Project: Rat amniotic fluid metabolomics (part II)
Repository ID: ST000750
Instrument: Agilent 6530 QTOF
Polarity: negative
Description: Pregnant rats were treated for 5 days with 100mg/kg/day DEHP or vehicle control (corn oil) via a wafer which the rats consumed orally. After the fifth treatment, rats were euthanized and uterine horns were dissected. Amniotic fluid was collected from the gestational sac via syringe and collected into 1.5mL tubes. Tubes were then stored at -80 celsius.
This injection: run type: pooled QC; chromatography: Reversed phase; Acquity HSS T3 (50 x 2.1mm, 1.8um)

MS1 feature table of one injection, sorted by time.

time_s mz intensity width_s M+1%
55 206.003 2.4e3 5 -
55 216.905 9.5e2 8 -
55 166.048 3.5e3 4 -
55 159.030 1.6e3 6 -
55 357.976 1.5e3 4 -
56 316.112 2.3e3 3 -
56 352.047 1.7e3 3 -
56 335.105 1.6e3 5 -
56 306.015 1.6e3 5 -
56 132.868 1.2e3 13 -
56 71.014 2.8e3 2 -
56 359.979 1.2e3 5 -
58 174.985 4.4e3 2 -
58 146.006 4.4e3 2 -
58 441.044 4.4e3 2 -
58 268.983 3.9e3 2 -
58 243.925 3.0e3 2 -
58 257.028 2.9e3 5 -
58 161.011 2.5e3 2 -
58 183.978 2.2e3 2 -
58 154.972 2.2e3 2 -
58 384.084 2.2e3 2 -
58 495.100 1.9e3 2 -
58 374.984 1.6e3 2 -
58 379.927 1.5e3 2 -
58 96.924 3.3e3 4 -
58 154.877 2.4e3 2 -
58 184.970 1.9e3 2 -
58 69.002 1.6e3 2 -
58 399.054 1.2e3 5 -
58 132.828 1.2e3 2 -
58 334.053 1.1e3 2 -
58 277.028 1.1e3 2 -
58 503.032 1.0e3 4 -
58 94.888 1.0e3 2 -
58 303.894 1.0e3 2 -
59 167.982 3.5e3 2 -
59 306.893 1.7e3 2 -
59 88.005 1.1e3 2 -
60 325.017 4.3e3 3 -
60 101.024 2.2e3 44 -
60 354.938 1.7e3 5 -
60 641.016 1.3e3 2 -
60 330.920 1.3e3 4 -
61 213.003 2.8e3 5 -
61 524.980 2.8e3 2 -
61 272.958 2.5e3 3 -
61 619.039 2.2e3 2 -
61 328.921 2.0e3 4 -
61 435.960 1.2e3 3 -
61 430.917 1.1e3 4 -
61 380.018 1.0e3 3 -
61 204.943 9.8e2 7 -
61 233.040 9.1e2 4 -
61 506.954 9.1e2 4 -
61 144.030 2.5e3 4 -
61 546.960 1.5e3 4 -
62 247.040 3.1e3 5 -
62 266.931 1.2e3 3 -
63 353.011 1.5e3 4 -
63 292.957 1.5e3 3 -
63 215.885 1.1e3 12 -
63 246.061 1.1e3 6 -
63 360.124 1.0e3 3 -
63 341.038 1.0e3 7 -
63 409.003 9.6e2 4 -
63 122.024 9.4e2 7 -
63 257.028 5.0e3 3 -
63 185.007 3.2e3 5 -
63 258.949 2.8e3 4 -
63 85.030 2.2e3 4 -
63 213.889 1.9e3 12 -
63 230.965 1.8e3 3 -
63 277.860 1.3e3 5 -
63 301.001 1.1e3 3 -
63 154.061 9.7e2 8 -
63 174.017 9.3e2 4 -
64 176.975 3.9e3 4 -
64 342.055 2.5e3 5 -
64 320.074 2.1e3 4 -
64 289.063 1.9e3 4 -
64 99.009 1.7e3 4 -
64 142.051 1.2e3 6 -
64 294.926 1.1e3 5 -
64 166.015 3.8e3 6 -
64 197.807 1.9e3 8 -
64 293.072 1.3e3 6 -
64 171.009 1.2e3 5 -
64 194.989 1.2e3 3 -
65 361.085 1.2e3 3 -
65 147.026 3.5e3 5 -
65 195.811 2.0e3 5 -
65 92.928 1.5e3 11 -
65 199.805 1.2e3 6 -
65 94.925 1.1e3 10 -
66 218.983 1.3e3 12 -
66 239.034 1.2e3 5 -
66 102.957 9.4e2 12 -
66 360.066 1.5e3 6 -
67 217.033 3.9e3 16 -
